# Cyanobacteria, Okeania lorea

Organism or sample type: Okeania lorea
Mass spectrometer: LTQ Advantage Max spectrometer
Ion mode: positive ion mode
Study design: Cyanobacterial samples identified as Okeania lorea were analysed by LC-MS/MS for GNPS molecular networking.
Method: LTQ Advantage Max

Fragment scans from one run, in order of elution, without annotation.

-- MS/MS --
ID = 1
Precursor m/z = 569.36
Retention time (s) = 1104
Ion m/z	height
462.0043	100
495.2980	94
494.5286	48
422.3550	42
477.3304	27
496.2873	22
539.1346	20
429.0446	18
244.1245	18
480.3161	16
461.1076	14
423.3126	12
508.1963	12
421.4776	11
444.0885	11
511.8758	10
408.3392	10
337.8722	9
463.1983	7
436.3477	7
554.2930	7
509.1323	6

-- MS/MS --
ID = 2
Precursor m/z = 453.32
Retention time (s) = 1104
Ion m/z	height
435.1295	100
366.0448	63
348.0430	11
434.3629	8
391.0854	5
227.0733	4
209.0552	4
423.1920	4
409.2977	4
408.1263	2
398.8441	1
347.2740	1
437.7618	1

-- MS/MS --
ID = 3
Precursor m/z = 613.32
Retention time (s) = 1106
Ion m/z	height
568.2922	100
539.2887	28
538.4387	27
566.3291	24
567.5547	22
569.2942	17
537.7076	7
552.4361	5
580.1615	5
540.3040	5
565.5586	4
551.7988	2
495.3185	2
594.1826	2
494.4204	2
536.4801	2
553.3246	1
466.4510	1
550.2358	1

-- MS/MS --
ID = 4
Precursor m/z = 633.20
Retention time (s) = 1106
Ion m/z	height
589.2363	100
588.5410	94
558.9970	91
515.1934	60
544.3186	9
560.1422	8
597.3342	8
435.1691	6
557.1642	4
571.0142	3
600.7173	3
615.2305	3
545.5070	2
363.0247	2
516.5121	2
429.2135	2
509.0863	2
606.7320	2
253.9125	2
535.3555	1
565.4207	1
573.0391	1

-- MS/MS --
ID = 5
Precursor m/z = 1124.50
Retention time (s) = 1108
Ion m/z	height
1080.4678	100
1106.2916	12
1079.5393	11
1096.3192	10
1062.3124	8
779.1438	7
992.4536	5
879.3184	5
1078.6222	4
1052.3735	4
981.4077	3
937.2950	3
881.4716	3
979.3030	2
980.6196	2
1025.2889	2
1105.4211	2
753.3566	2
991.8276	2
948.4397	2
963.0585	2
997.3246	1

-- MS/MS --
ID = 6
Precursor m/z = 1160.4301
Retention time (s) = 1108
Ion m/z	height
1115.4385	100
1116.5139	22
1141.3303	12
1114.4728	9
1097.3496	9
1131.2992	9
1027.3174	8
1142.3499	6
780.2709	4
982.3820	4
914.1421	4
1132.3889	4
1014.3450	3
1098.2916	3
1087.5558	3
1028.4872	2
779.4972	2
916.4241	2
1013.5236	2
1060.2026	2
914.9891	2
1086.8152	2

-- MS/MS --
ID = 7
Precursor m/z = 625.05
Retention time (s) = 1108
Ion m/z	height
581.1777	100
607.0867	41
551.2178	34
579.2389	29
552.1787	28
565.1736	21
593.0273	9
597.3456	8
575.0681	7
553.2053	6
547.2391	6
472.1213	5
606.3620	5
580.4171	4
596.1974	4
532.9940	3
508.3591	3
588.9990	3
563.2690	3
578.6306	3
582.0492	2
549.1772	2

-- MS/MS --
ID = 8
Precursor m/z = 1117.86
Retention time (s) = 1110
Ion m/z	height
873.0782	100
1072.4160	39
985.5730	33
957.3142	31
1082.9768	30
871.9908	29
1099.0100	28
626.1488	27
1071.7672	25
811.0713	25
1028.6066	23
1058.5074	23
483.3105	22
684.9716	21
984.2836	20
1098.0396	20
1018.5129	19
1084.4260	19
1016.2037	18
960.0271	17
874.3611	16
854.9733	14

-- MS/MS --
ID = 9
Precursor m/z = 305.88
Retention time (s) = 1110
Ion m/z	height
303.9636	100
279.1395	26
291.1537	15
282.2793	10
278.1036	9
282.9558	8
277.2192	7

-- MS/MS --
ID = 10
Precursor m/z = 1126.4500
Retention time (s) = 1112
Ion m/z	height
1081.4075	100
1082.4380	39
1080.6141	11
1097.3668	11
993.2373	9
1107.4609	9
1063.2863	7
780.2172	7
1053.3969	5
1108.3567	5
1106.8497	5
880.2239	4
994.2977	4
1098.3011	4
982.4425	3
980.4005	3
882.3396	3
779.1321	3
938.6500	3
1025.9858	3
881.4211	2
981.6348	2

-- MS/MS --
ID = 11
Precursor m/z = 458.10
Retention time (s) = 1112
Ion m/z	height
442.1348	100
443.1034	86
430.5004	31
429.1498	29
428.2444	21
444.5191	15
456.2925	13
415.0498	11
398.4089	11
399.1041	10
426.1345	10
412.9577	9
402.1826	8
440.3456	7
429.7899	7
413.9832	6
439.3599	6
443.8505	5
326.3284	4
403.1255	3
294.3672	3
455.1843	2

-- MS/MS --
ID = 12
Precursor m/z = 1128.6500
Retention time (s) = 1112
Ion m/z	height
1083.4774	100
1084.6141	23
1082.7042	20
1109.4456	13
1099.4592	10
995.2366	8
1065.5236	6
1081.9279	6
1100.4697	4
984.2168	4
782.2877	4
882.3152	4
1064.7673	4
1108.8073	4
1110.5797	4
781.3323	3
1028.0975	3
983.1653	3
940.2943	3
1098.7128	3
994.3817	3
1055.4980	3
